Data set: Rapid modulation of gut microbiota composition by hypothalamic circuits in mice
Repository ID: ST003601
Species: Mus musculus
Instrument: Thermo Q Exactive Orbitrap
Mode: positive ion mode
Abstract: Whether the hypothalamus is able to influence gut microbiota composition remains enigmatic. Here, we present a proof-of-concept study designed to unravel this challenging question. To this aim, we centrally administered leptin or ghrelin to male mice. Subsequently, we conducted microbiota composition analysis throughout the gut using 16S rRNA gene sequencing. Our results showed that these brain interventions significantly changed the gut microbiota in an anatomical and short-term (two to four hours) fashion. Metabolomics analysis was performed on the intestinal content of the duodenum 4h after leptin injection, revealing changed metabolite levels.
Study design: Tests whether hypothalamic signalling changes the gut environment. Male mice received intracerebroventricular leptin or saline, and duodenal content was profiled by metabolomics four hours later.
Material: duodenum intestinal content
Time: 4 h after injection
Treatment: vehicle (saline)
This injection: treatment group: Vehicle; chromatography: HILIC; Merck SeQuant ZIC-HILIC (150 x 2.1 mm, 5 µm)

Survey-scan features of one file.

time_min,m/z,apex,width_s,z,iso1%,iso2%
5.22,185.1073,1.5e6,16,1,13,-
5.22,130.1590,1.5e6,42,-,-,-
5.22,102.0913,9.0e5,62,-,-,-
5.22,412.3418,8.0e5,13,-,-,-
5.22,84.0574,7.5e5,39,-,-,-
5.22,286.3101,7.1e5,16,1,20,-
5.22,519.1130,5.3e5,16,1,29,-
5.22,685.3581,4.5e5,16,1,38,-
5.22,164.1069,3.2e5,16,-,-,-
5.22,85.0258,2.8e5,16,-,-,-
5.22,139.0614,2.5e5,16,-,-,-
5.22,412.3060,2.2e5,16,-,-,-
5.22,85.0247,1.4e5,13,-,-,-
5.22,196.1332,1.2e5,23,-,-,-
5.22,434.2032,1.1e5,20,-,-,-
5.22,476.3057,8.7e4,42,-,-,-
5.22,108.0808,5.4e4,71,-,-,-
5.22,131.0815,4.8e4,16,-,-,-
5.22,171.1128,4.2e4,13,-,-,-
5.27,410.2896,1.5e6,13,1,25,-
5.27,85.0275,7.8e5,16,-,-,-
5.27,196.1696,6.3e5,13,1,11,-
5.27,384.3109,6.1e5,13,-,-,-
5.27,277.1543,4.9e5,13,1,17,-
5.27,420.3102,4.4e5,13,-,-,-
5.27,210.1236,3.0e5,13,-,-,-
5.27,64.0160,2.4e5,72,-,-,-
5.27,152.1070,2.0e5,20,-,-,-
5.27,340.2483,1.6e5,10,-,-,-
5.27,69.0692,1.1e5,13,-,-,-
5.27,284.2946,8.0e4,20,-,-,-
5.27,183.1493,7.5e4,39,-,-,-
5.27,69.0681,7.1e4,16,-,-,-
5.27,60.0804,6.4e4,16,-,-,-
5.27,116.1434,5.4e4,23,-,-,-
5.27,80.0369,5.4e4,104,-,-,-
5.27,110.0545,3.6e4,92,-,-,-
5.33,72.0808,6.2e5,10,-,-,-
5.33,392.2792,5.5e5,13,-,-,-
5.33,200.1069,2.5e5,13,-,-,-
5.33,201.1136,2.3e5,13,-,-,-
5.33,239.1177,2.0e5,13,-,-,-
5.33,175.0712,4.9e4,13,-,-,-
5.33,87.0552,4.4e4,49,-,-,-
5.38,358.2948,1.0e6,16,1,24,-
5.38,124.1121,9.6e5,13,1,10,-
5.38,440.3367,3.6e5,23,-,-,-
5.38,384.2742,2.9e5,13,1,26,-
5.38,149.1073,2.4e5,32,-,-,-
5.38,203.1178,1.3e5,19,-,-,-
5.38,156.0589,7.9e4,16,-,-,-
5.38,380.2791,7.6e4,20,-,-,-
5.38,237.1595,7.0e4,23,-,-,-
5.38,216.1957,6.9e4,23,-,-,-
5.38,165.1022,6.9e4,42,-,-,-
5.38,179.1178,6.5e4,55,-,-,-
5.38,83.0516,6.3e4,127,-,-,-
5.38,106.0522,6.0e4,23,-,-,-
5.38,157.1335,4.3e4,26,-,-,-
5.38,211.1439,3.7e4,45,-,-,-
5.44,356.2792,1.1e6,13,1,22,-
5.44,444.3319,1.1e6,13,1,28,-
5.44,200.1645,7.9e5,16,1,11,-
5.44,366.2635,7.1e5,13,1,22,-
5.44,417.1176,5.1e5,16,1,24,-
5.44,240.1956,2.7e5,16,-,-,-
5.44,245.1647,2.7e5,13,-,-,-
5.44,120.0808,2.7e5,16,-,-,-
5.44,358.2700,1.9e5,16,-,-,-
5.44,266.1749,1.5e5,16,-,-,-
5.44,354.2634,1.3e5,10,-,-,-
5.44,202.1801,1.2e5,16,-,-,-
5.44,222.1852,1.1e5,13,-,-,-
5.44,453.3437,1.0e5,26,-,-,-
5.44,236.1645,9.1e4,16,-,-,-
5.44,255.0647,7.9e4,13,-,-,-
5.44,195.1492,7.0e4,26,-,-,-
5.44,148.1120,6.8e4,26,-,-,-
5.44,128.1433,5.7e4,75,-,-,-
5.44,192.1017,3.6e4,42,-,-,-
5.49,151.0614,1.7e6,19,-,-,-
5.49,442.3160,7.6e5,16,1,25,-
5.49,224.1280,5.8e5,13,-,-,-
5.49,163.1229,2.1e5,29,-,-,-
5.49,328.2479,1.8e5,23,-,-,-
5.49,230.1175,1.5e5,10,-,-,-
5.49,229.1545,1.4e5,13,-,-,-
5.49,215.1179,6.3e4,23,-,-,-
5.49,208.1332,3.8e4,36,-,-,-
5.54,245.1857,9.9e5,16,1,11,-
5.54,382.2583,8.1e5,13,1,21,-
5.54,72.0809,5.8e5,55,-,-,-
5.54,60.0447,4.3e5,19,-,-,-
5.54,204.1131,3.8e5,19,1,12,-
5.54,154.1226,3.3e5,19,-,-,-
5.54,438.3209,3.1e5,19,1,30,-
5.54,137.1073,2.8e5,32,-,-,-
5.54,430.3161,2.6e5,16,-,-,-
5.54,235.1439,2.1e5,16,-,-,-
5.54,206.0845,1.6e5,32,1,17,-
5.54,159.1239,9.2e4,19,-,-,-
5.54,188.1281,7.9e4,36,-,-,-
5.54,111.0917,7.6e4,29,-,-,-
5.54,184.1081,7.2e4,13,-,-,-
5.54,226.1800,6.1e4,19,-,-,-
5.60,118.0862,1.1e6,26,-,-,-
5.60,162.1025,9.1e5,16,1,9,-
5.60,414.2845,8.8e5,13,1,27,-
5.60,146.1113,7.2e5,13,-,-,-
5.60,330.2635,5.2e5,16,1,20,-
5.60,156.1383,4.6e5,16,-,-,-
5.60,392.2539,4.3e5,13,-,-,-
5.60,416.3005,4.0e5,13,1,28,-
5.60,340.2478,3.2e5,19,1,23,-
5.60,256.1904,3.2e5,10,-,-,-
5.60,146.1099,2.2e5,10,-,-,-
5.60,146.1225,2.0e5,16,-,-,-
5.60,135.0917,1.2e5,13,-,-,-
5.60,146.1080,1.1e5,13,-,-,-
5.60,92.0022,1.0e5,19,-,-,-
5.60,193.1335,8.0e4,42,-,-,-
5.60,210.1487,5.7e4,23,-,-,-
5.60,177.1022,4.8e4,39,-,-,-
5.60,436.3055,4.7e4,19,-,-,-
5.60,272.2945,4.3e4,23,-,-,-
5.60,202.1439,4.2e4,23,-,-,-
5.65,151.0945,1.1e6,13,-,-,-
5.65,498.3242,4.3e5,16,1,31,-
5.65,147.1147,4.1e5,13,-,-,-
5.65,481.2809,3.2e5,42,1,16,-
5.65,299.2325,2.4e5,16,-,-,-
5.65,142.1228,1.6e5,13,-,-,-
5.65,398.2898,1.2e5,16,-,-,-
5.65,123.0917,1.1e5,19,-,-,-
5.65,209.1284,1.1e5,16,-,-,-
5.65,219.0973,9.5e4,13,-,-,-
5.65,133.3296,8.5e4,36,-,-,-
5.65,357.2130,7.6e4,23,-,-,-
5.65,769.3646,7.4e4,23,1,57,-
5.65,380.2428,5.3e4,16,-,-,-
5.65,247.0923,5.0e4,13,-,-,-
5.65,463.2693,4.8e4,29,-,-,-
5.65,520.3319,4.3e4,29,-,-,-
5.65,736.6069,4.2e4,13,-,-,-
5.65,126.0208,4.1e4,26,-,-,-
5.65,95.0564,3.9e4,79,-,-,-
5.65,191.1179,3.7e4,29,-,-,-
5.65,242.1496,3.7e4,29,-,-,-
5.70,533.3589,1.9e5,32,1,22,-
5.70,271.0923,1.4e5,13,-,-,-
5.70,158.1175,1.3e5,13,-,-,-
5.70,139.1118,1.2e5,16,-,-,-
5.70,152.0706,1.0e5,16,-,-,-
5.70,252.1592,9.5e4,10,-,-,-
5.70,139.1228,6.6e4,13,-,-,-
5.70,358.2583,5.1e4,13,-,-,-
5.76,258.2061,1.4e6,13,-,-,-
5.76,314.2322,1.3e6,29,1,20,-
5.76,498.2882,8.1e5,36,1,33,-
5.76,410.1045,2.2e5,16,-,-,-
5.76,412.3054,2.1e5,23,1,29,-
5.76,86.0963,1.8e5,16,-,-,-
5.76,168.1382,1.4e5,13,-,-,-
5.76,277.1577,1.1e5,13,-,-,-
5.76,533.3794,7.3e4,26,-,-,-
5.76,151.0869,5.0e4,13,-,-,-
5.76,338.2318,3.5e4,29,-,-,-
5.81,480.2772,1.1e6,42,-,-,-
5.81,492.1861,9.1e5,13,1,28,-
5.81,190.0974,7.3e5,13,-,-,-
5.81,114.1277,3.9e5,16,-,-,-
5.81,190.0498,3.2e5,13,-,-,-
5.81,119.1382,1.9e5,10,-,-,-
5.81,462.2663,1.1e5,39,-,-,-
5.81,228.1594,1.1e5,29,-,-,-
5.81,260.1240,5.6e4,13,-,-,-
5.81,169.1335,5.4e4,26,-,-,-
5.81,537.3261,4.9e4,36,-,-,-
5.87,174.1488,4.4e5,13,-,-,-
5.87,593.3332,4.1e5,13,1,35,-
5.87,591.3167,2.6e5,13,1,37,-
5.87,264.1592,1.4e5,13,-,-,-
5.87,251.0693,5.6e4,16,-,-,-
5.87,180.1383,5.2e4,10,-,-,-
5.92,88.1115,7.8e5,13,-,-,-
5.92,116.1070,5.6e5,16,-,-,-
5.92,300.2894,5.0e5,13,-,-,-
5.92,128.1068,1.4e5,10,-,-,-
5.92,231.1701,1.2e5,13,-,-,-
5.98,496.2721,5.5e5,13,-,-,-
5.98,548.3360,4.4e5,13,-,-,-
5.98,194.1287,1.1e5,17,-,-,-
5.98,478.2621,9.1e4,13,-,-,-
5.98,206.0481,7.0e4,46,-,-,-
5.98,199.1441,5.7e4,13,-,-,-
6.03,529.2941,1.1e6,10,1,30,-
6.03,102.0913,7.5e5,26,-,-,-
6.03,286.2737,2.2e5,13,-,-,-
6.03,188.1644,6.5e4,36,-,-,-
6.03,143.1179,6.1e4,23,-,-,-
6.09,506.2780,1.8e6,13,-,-,-
6.09,408.3105,3.6e5,13,1,26,-
6.09,302.2322,3.4e5,20,-,-,-
6.09,124.0869,2.6e5,13,-,-,-
6.09,390.2382,2.5e5,16,-,-,-
6.09,145.1335,1.9e5,23,-,-,-
6.09,125.1073,1.9e5,23,-,-,-
6.09,89.1090,1.7e5,13,-,-,-
6.09,96.0444,1.4e5,13,-,-,-
6.09,110.0600,1.4e5,20,-,-,-
6.09,183.1128,9.9e4,16,-,-,-
6.09,112.1120,8.6e4,23,-,-,-
6.09,182.0811,7.5e4,20,-,-,-
6.09,126.0913,6.5e4,33,-,-,-
6.09,227.1389,6.1e4,16,-,-,-
6.09,377.1451,5.9e4,13,-,-,-
6.09,95.0572,5.5e4,69,-,-,-
6.09,326.3049,4.3e4,43,-,-,-
6.09,202.1438,4.1e4,13,-,-,-
6.14,100.0756,1.4e6,72,-,-,-
6.14,118.0862,1.2e6,46,-,-,-
6.14,374.2070,8.7e5,23,1,22,-
6.14,82.0481,6.9e5,82,-,-,-
6.14,386.2897,5.5e5,20,1,26,-
6.14,79.0291,4.8e5,98,-,-,-
6.14,645.3017,3.5e5,13,-,-,-
6.14,67.0418,3.1e5,85,-,-,-
6.14,410.2899,2.4e5,20,-,-,-
6.14,450.2848,2.4e5,20,-,-,-
6.14,88.0757,2.3e5,23,-,-,-
6.14,60.0811,2.1e5,40,-,-,-
6.14,351.3367,1.8e5,13,-,-,-
6.14,182.9851,1.7e5,30,-,-,-
6.14,316.2228,1.7e5,20,-,-,-
6.14,388.2688,1.2e5,16,-,-,-
6.14,547.3042,1.2e5,10,-,-,-
6.14,84.0442,1.1e5,13,-,-,-
6.14,458.3480,1.0e5,13,1,33,-
6.14,141.1134,9.6e4,20,-,-,-
6.14,259.1287,9.6e4,13,-,-,-
6.14,134.0964,8.3e4,30,-,-,-
6.14,97.0760,8.3e4,20,-,-,-
6.14,106.0525,7.9e4,59,-,-,-
6.14,415.2912,7.7e4,13,-,-,-
6.14,123.0854,5.3e4,23,-,-,-
6.14,81.0257,5.1e4,62,-,-,-
6.14,149.0461,4.9e4,26,-,-,-
6.14,95.0635,4.6e4,20,-,-,-
6.14,168.0655,4.3e4,20,-,-,-
6.14,168.1230,3.9e4,23,-,-,-
6.14,140.1433,3.7e4,13,-,-,-
6.14,243.1703,3.6e4,40,-,-,-
6.20,384.2740,1.4e6,13,1,22,-
6.20,328.3206,1.2e6,20,1,23,-
6.20,312.2166,4.7e5,16,1,16,-
6.20,593.3327,1.5e5,16,-,-,-
6.20,370.2585,1.1e5,16,-,-,-
6.20,574.3135,1.1e5,20,-,-,-
6.20,550.3517,1.0e5,13,-,-,-
6.20,300.2164,1.0e5,23,-,-,-
6.20,386.2533,8.8e4,10,-,-,-
6.20,103.9552,8.7e4,30,-,-,-
6.20,340.2227,7.2e4,30,-,-,-
6.20,233.1283,7.1e4,16,-,-,-
6.20,81.0481,4.9e4,26,-,-,-
6.20,181.0719,4.2e4,85,-,-,-
6.20,167.0815,4.0e4,56,-,-,-
6.20,165.1022,3.8e4,13,-,-,-
6.25,456.3318,1.6e6,13,1,28,-
6.25,142.1226,5.2e5,20,-,-,-
6.25,761.3022,3.3e5,20,-,-,-
6.25,83.0804,3.1e5,40,-,-,-
6.25,298.2010,1.4e5,16,-,-,-
6.25,198.0946,6.7e4,33,-,-,-
6.25,410.2532,5.5e4,20,-,-,-
6.25,195.1128,4.6e4,26,-,-,-
6.31,200.1644,6.1e5,26,1,9,-
6.31,180.1018,5.9e5,17,1,9,-
6.31,216.1018,5.8e5,13,-,-,-
6.31,476.3006,3.6e5,10,-,-,-
6.31,382.2584,2.0e5,17,-,-,-
6.31,570.4223,1.5e5,13,-,-,-
6.31,517.2235,1.2e5,13,-,-,-
6.31,277.1543,1.2e5,20,-,-,-
6.31,246.1081,9.0e4,13,-,-,-
6.31,217.1335,8.2e4,13,-,-,-
6.31,130.1227,5.8e4,26,-,-,-
6.31,136.0757,5.7e4,30,-,-,-
6.36,274.2010,1.6e6,10,-,-,-
6.36,286.2010,1.5e6,10,-,-,-
6.36,298.2738,7.9e5,13,1,21,-
6.36,282.2788,5.8e5,13,-,-,-
6.36,230.1749,4.7e5,13,-,-,-
6.36,454.3160,4.6e5,13,-,-,-
6.36,330.2383,1.7e5,17,-,-,-
6.36,149.1073,1.3e5,36,-,-,-
6.36,280.2632,1.1e5,20,-,-,-
6.36,172.1331,1.1e5,26,-,-,-
6.36,350.2069,9.8e4,20,-,-,-
6.36,526.3138,9.4e4,13,-,-,-
6.36,213.1232,8.5e4,26,-,-,-
6.36,81.0428,7.2e4,26,-,-,-
6.36,337.2734,5.7e4,17,-,-,-
6.36,145.1084,5.4e4,26,-,-,-
6.36,170.0811,4.6e4,26,-,-,-
6.36,166.1227,4.0e4,27,-,-,-
6.42,428.3005,1.7e6,13,-,-,-
6.42,166.0723,9.8e5,13,-,-,-
6.42,286.2737,7.0e5,13,-,-,-
6.42,218.1134,6.4e5,13,-,-,-
6.42,263.1422,6.3e5,13,-,-,-
6.42,696.4158,4.6e5,13,1,36,-
6.42,774.5429,3.9e5,10,-,-,-
6.42,74.0601,3.2e5,30,-,-,-
6.42,450.2847,2.9e5,10,-,-,-
6.42,356.2427,2.9e5,13,-,-,-
6.42,416.3367,2.0e5,13,-,-,-
6.42,804.5894,1.4e5,13,-,-,-
6.42,412.2689,9.9e4,20,-,-,-
6.42,471.3541,7.0e4,17,-,-,-
6.42,413.3096,6.5e4,17,-,-,-
6.42,159.0764,5.6e4,17,-,-,-
6.42,427.3273,4.6e4,20,-,-,-
6.42,160.0968,4.0e4,63,-,-,-
6.47,776.5581,1.4e6,13,1,51,-
6.47,402.2847,9.6e5,13,-,-,-
6.47,184.0638,9.2e5,17,-,-,-
6.47,398.2897,4.6e5,13,1,19,-
6.47,426.2845,3.9e5,13,-,-,-
6.47,142.0862,2.4e5,20,-,-,-
6.47,144.1383,9.9e4,20,-,-,-
6.47,330.2273,9.0e4,17,-,-,-
6.47,313.2731,4.3e4,20,-,-,-
6.53,724.5270,1.7e6,13,1,48,17
6.53,752.5582,1.2e6,13,1,45,-
6.53,164.0739,9.8e5,13,-,-,-
6.53,60.0447,7.9e5,46,-,-,-
6.53,485.2869,6.2e5,13,-,-,-
6.53,302.2145,3.6e5,13,-,-,-
6.53,392.2541,3.6e5,13,-,-,-
6.53,458.3475,3.0e5,13,-,-,-
6.53,502.3135,2.4e5,13,-,-,-
6.53,470.3842,1.5e5,20,-,-,-
6.53,342.2380,1.2e5,20,-,-,-
6.53,223.1439,5.8e4,10,-,-,-
6.53,413.2739,5.5e4,17,-,-,-
6.53,209.1285,3.8e4,13,-,-,-
6.58,217.1545,1.7e6,17,1,12,-
6.58,764.5218,1.7e6,10,1,51,-
6.58,302.3050,9.4e5,13,1,22,-
6.58,400.2689,5.3e5,13,-,-,-
6.58,790.5376,4.9e5,10,1,48,-
6.58,316.2114,2.6e5,10,-,-,-
6.58,468.3683,1.4e5,17,-,-,-
6.58,181.1334,1.3e5,17,-,-,-
6.58,364.2227,9.4e4,17,-,-,-
6.58,144.0807,6.0e4,20,-,-,-
6.58,156.1019,5.0e4,37,-,-,-
6.64,442.3524,5.9e5,13,1,30,-
6.64,146.0964,5.6e5,13,-,-,-
6.64,300.1990,2.6e5,13,-,-,-
6.64,728.5582,2.1e5,10,-,-,-
6.64,796.5828,1.6e5,17,-,-,-
6.64,782.6035,1.5e5,13,-,-,-
6.64,166.0724,1.4e5,13,-,-,-
6.64,782.5676,1.2e5,20,-,-,-
6.64,83.0465,6.0e4,63,-,-,-
6.70,102.0662,8.8e5,30,-,-,-
6.70,440.3368,6.3e5,20,1,25,-
6.70,700.5270,4.1e5,10,1,41,25
6.70,298.1143,3.8e5,13,-,-,-
6.70,201.1233,2.1e5,17,-,-,-
6.70,258.1698,1.5e5,17,-,-,-
6.70,314.2071,8.5e4,13,-,-,-
6.81,416.3367,7.5e5,10,-,-,-
6.81,444.3684,5.8e5,13,1,27,-
6.81,316.2227,2.9e5,13,-,-,-
6.81,730.5366,1.4e5,13,-,-,-
6.81,84.0443,1.0e5,43,-,-,-
6.81,730.5715,6.7e4,20,-,-,-
6.86,462.2666,8.4e5,20,1,29,-
6.86,536.3247,7.0e5,23,1,20,-
6.86,384.2738,5.0e5,10,-,-,-
6.86,386.2896,4.3e5,13,1,25,-
6.86,772.5839,4.3e5,13,1,51,-
6.86,457.3383,2.4e5,10,-,-,-
6.86,568.2015,2.2e5,16,-,-,-
6.86,60.0810,1.5e5,23,-,-,-
6.86,852.5590,1.4e5,29,-,-,-
6.86,412.3052,1.4e5,16,-,-,-
6.86,533.3913,1.1e5,16,-,-,-
6.86,132.0654,4.7e4,46,-,-,-
6.86,87.0552,3.9e4,50,-,-,-
6.91,100.0756,1.4e6,46,-,-,-
6.91,388.3054,3.5e5,13,-,-,-
6.91,593.3334,2.2e5,13,1,22,-
6.91,372.2378,2.1e5,10,-,-,-
6.91,133.3296,2.1e5,20,-,-,-
6.91,101.0709,1.8e5,112,-,-,-
6.91,226.6583,7.1e4,20,-,-,-
